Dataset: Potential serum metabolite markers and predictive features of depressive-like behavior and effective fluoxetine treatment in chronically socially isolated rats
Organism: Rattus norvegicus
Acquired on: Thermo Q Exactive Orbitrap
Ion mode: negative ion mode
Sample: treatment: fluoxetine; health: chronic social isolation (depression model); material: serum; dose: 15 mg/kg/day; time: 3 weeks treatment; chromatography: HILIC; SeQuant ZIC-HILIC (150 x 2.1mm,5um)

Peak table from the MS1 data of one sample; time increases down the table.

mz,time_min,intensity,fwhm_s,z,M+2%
128.0366,10.05,5.8e5,19,-,-
115.9220,10.05,5.1e5,19,-,-
100.9346,10.05,4.9e5,19,-,-
102.0571,10.05,4.9e5,13,-,-
215.0155,10.05,4.7e5,13,-,-
190.0228,10.05,4.2e5,10,-,-
213.0175,10.05,3.9e5,32,-,-
125.0024,10.05,3.8e5,13,-,-
215.1163,10.05,3.0e5,22,-,-
525.0339,10.05,2.4e5,19,-,-
178.0519,10.05,1.6e5,25,-,-
130.9313,10.05,1.2e5,22,-,-
215.0574,10.05,1.1e5,29,-,-
132.0315,10.05,9.3e4,22,-,-
262.0133,10.10,5.6e5,22,2,-
360.1304,10.10,5.3e5,16,-,-
174.0150,10.10,4.1e5,13,-,-
217.0161,10.10,4.0e5,19,-,-
293.1143,10.10,3.5e5,13,-,-
122.0261,10.10,2.0e5,22,-,-
158.0832,10.10,2.0e5,22,-,-
349.0024,10.10,1.4e5,19,-,-
73.0296,10.15,4.0e5,19,-,-
129.0206,10.15,2.4e5,22,-,-
339.8975,10.15,1.4e5,13,-,-
73.9707,10.15,1.2e5,36,-,-
341.8945,10.15,1.2e5,19,-,-
133.0519,10.15,1.1e5,35,-,-
223.0463,10.21,5.7e5,42,-,-
99.0097,10.21,2.6e5,36,-,-
239.0773,10.21,2.5e5,10,-,-
115.0414,10.21,2.5e5,42,-,-
72.9932,10.21,2.1e5,36,-,-
102.9579,10.21,2.0e5,26,-,-
145.0517,10.21,1.2e5,32,-,-
89.0473,10.21,1.2e5,49,-,-
159.0309,10.21,9.6e4,23,-,-
89.0314,10.21,8.7e4,25,-,-
116.0366,10.21,7.0e4,45,-,-
147.0311,10.26,5.7e5,13,-,-
277.0510,10.26,5.5e5,13,-,-
108.9032,10.26,5.1e5,10,-,-
144.0313,10.26,2.1e5,13,-,-
115.0049,10.26,2.0e5,22,-,-
154.8513,10.26,1.2e5,16,-,-
187.9426,10.26,1.1e5,13,-,-
232.9316,10.26,9.7e4,10,-,-
310.0963,10.26,8.8e4,10,-,-
131.0473,10.26,8.1e4,13,-,-
89.0341,10.26,7.5e4,39,-,-
126.0209,10.26,7.2e4,10,-,-
221.0306,10.26,6.6e4,55,-,-
212.0241,10.31,6.0e5,13,-,-
110.9003,10.31,3.5e5,16,-,-
155.8753,10.31,3.2e5,13,-,-
86.0001,10.31,2.1e5,13,-,-
174.9084,10.31,1.9e5,19,-,-
259.9862,10.31,1.3e5,13,-,-
176.9059,10.31,9.7e4,13,-,-
156.0677,10.31,8.1e4,13,-,-
540.3305,10.31,7.6e4,16,-,-
568.3630,10.31,4.6e4,13,-,-
149.9955,10.37,5.3e5,33,-,-
89.0278,10.37,4.0e5,59,-,-
162.9579,10.37,9.0e4,13,-,-
83.0254,10.37,6.7e4,13,-,-
278.1242,10.37,5.8e4,16,-,-
140.9872,10.37,5.1e4,13,-,-
564.3313,10.37,5.0e4,13,-,-
166.0447,10.37,3.3e4,13,-,-
89.0227,10.42,3.4e5,36,-,-
190.9292,10.42,2.4e5,16,-,-
309.0228,10.42,2.1e5,26,-,-
130.0521,10.42,1.4e5,13,-,-
117.0570,10.42,1.3e5,255,-,-
122.9274,10.42,4.3e4,26,-,-
132.0677,10.48,2.0e5,13,-,-
392.9843,10.48,5.3e4,26,-,-
145.9507,10.48,5.2e4,30,-,-
204.8897,10.48,4.3e4,23,-,-
127.0162,10.48,2.5e4,13,-,-
286.8533,10.53,4.0e5,20,-,-
218.9915,10.53,1.5e5,33,-,-
202.8927,10.53,1.2e5,23,-,-
280.9081,10.53,8.9e4,23,-,-
386.9139,10.53,6.6e4,20,-,-
374.8105,10.53,5.9e4,17,-,-
362.0859,10.53,4.5e4,10,-,-
290.8486,10.53,4.2e4,17,-,-
302.9522,10.53,3.6e4,30,-,-
220.9899,10.53,1.8e4,20,-,-
174.0570,10.53,1.8e4,39,-,-
120.9290,10.59,4.2e5,26,-,-
370.8148,10.59,3.9e5,20,-,-
454.7760,10.59,3.2e5,17,-,-
340.9083,10.59,2.8e5,17,-,-
538.7372,10.59,2.6e5,17,-,-
128.9674,10.59,2.2e5,17,-,-
372.8121,10.59,2.2e5,20,-,-
622.6992,10.59,2.2e5,17,-,-
540.7347,10.59,2.1e5,17,-,-
288.8507,10.59,2.1e5,20,-,-
424.8698,10.59,1.9e5,17,-,-
456.7739,10.59,1.9e5,17,-,-
624.6969,10.59,1.8e5,17,-,-
128.9688,10.59,1.7e5,17,-,-
706.6610,10.59,1.5e5,17,-,-
508.8311,10.59,1.3e5,17,-,-
592.7927,10.59,1.3e5,17,-,-
708.6588,10.59,1.2e5,13,-,-
532.7921,10.59,1.0e5,20,-,-
676.7539,10.59,1.0e5,17,-,-
790.6213,10.59,9.9e4,17,-,-
128.9762,10.59,7.8e4,13,-,-
792.6210,10.59,7.4e4,13,-,-
132.9631,10.59,6.6e4,17,-,-
394.8593,10.59,6.5e4,13,-,-
310.8977,10.59,6.2e4,13,-,-
170.9711,10.59,6.2e4,20,-,-
510.8292,10.59,6.1e4,17,-,-
128.9718,10.59,5.6e4,20,-,-
458.7719,10.59,5.5e4,13,-,-
554.8359,10.59,5.4e4,17,-,-
128.9463,10.59,5.2e4,17,-,-
794.6194,10.59,4.2e4,13,-,-
148.0449,10.59,4.2e4,49,-,-
126.0322,10.59,3.2e4,49,-,-
468.8007,10.65,5.9e5,17,-,-
884.6124,10.65,4.7e5,13,1,86
804.6478,10.65,4.5e5,13,-,-
384.8390,10.65,4.1e5,17,-,-
843.6308,10.65,3.5e5,13,-,-
844.6305,10.65,3.0e5,13,-,-
300.8780,10.65,2.3e5,17,-,-
675.7083,10.65,2.3e5,13,-,-
70.3054,10.65,1.9e5,13,-,-
142.9764,10.65,1.4e5,13,-,-
448.8310,10.65,1.2e5,20,-,-
256.9472,10.65,1.1e5,20,-,-
542.7337,10.65,8.0e4,13,-,-
426.8679,10.65,8.0e4,17,-,-
594.7912,10.65,7.6e4,13,-,-
470.8751,10.65,6.3e4,20,-,-
700.7163,10.65,5.9e4,13,-,-
74.2221,10.65,5.5e4,13,-,-
224.0781,10.65,5.5e4,42,-,-
534.7903,10.65,5.0e4,20,-,-
710.6577,10.65,4.2e4,13,-,-
216.9174,10.65,4.2e4,13,-,-
159.0671,10.65,3.5e4,20,-,-
94.9727,10.65,3.2e4,20,-,-
89.0423,10.65,2.4e4,17,-,-
364.8695,10.70,1.0e5,23,-,-
89.0021,10.70,8.8e4,23,-,-
128.9510,10.70,8.3e4,20,-,-
196.9475,10.70,6.6e4,30,-,-
128.9778,10.70,5.5e4,17,-,-
442.8120,10.70,5.2e4,17,-,-
342.9065,10.70,5.0e4,17,-,-
366.8676,10.70,3.8e4,20,-,-
125.0369,10.75,3.6e4,20,-,-
263.0970,10.81,1.5e5,13,-,-
118.9195,10.81,2.1e4,19,-,-
96.9610,10.81,2.1e4,19,-,-
243.9680,10.86,4.6e5,19,-,-
277.0861,10.86,3.7e5,10,-,-
99.9268,10.86,1.2e5,13,-,-
159.0785,10.86,7.3e4,10,-,-
173.9634,10.86,7.0e4,16,-,-
89.0362,10.86,4.8e4,16,-,-
244.9680,10.86,3.5e4,16,-,-
138.0316,10.86,3.0e4,16,-,-
263.0174,10.86,2.8e4,19,-,-
118.0241,10.86,1.3e4,16,-,-
245.1255,10.92,3.7e5,10,-,-
91.0293,10.92,3.5e5,107,-,-
190.9292,10.92,3.0e5,26,-,-
132.8691,10.92,2.7e5,26,-,-
116.9299,10.92,2.5e5,29,-,-
754.8250,10.92,2.1e5,13,2,-
115.0526,10.92,2.0e5,13,-,-
235.9264,10.92,1.8e5,13,-,-
853.3922,10.92,1.5e5,13,-,-
134.8662,10.92,1.5e5,16,-,-
146.9397,10.92,1.1e5,52,-,-
315.0933,10.92,8.7e4,16,-,-
289.9734,10.92,7.7e4,16,1,-
89.0344,10.92,7.0e4,26,-,-
137.0351,10.92,6.4e4,16,-,-
136.8643,10.92,6.3e4,16,-,-
171.9479,10.92,4.3e4,16,-,-
93.0101,10.92,3.1e4,22,-,-
117.9300,10.92,3.1e4,46,-,-
102.9499,10.92,3.0e4,19,-,-
164.0726,10.92,2.7e4,49,-,-
241.9739,10.92,2.5e4,16,-,-
183.0054,10.92,2.3e4,16,-,-
194.9248,10.92,2.2e4,16,-,-
232.9320,10.92,2.2e4,13,-,-
139.0048,10.92,2.2e4,19,-,-
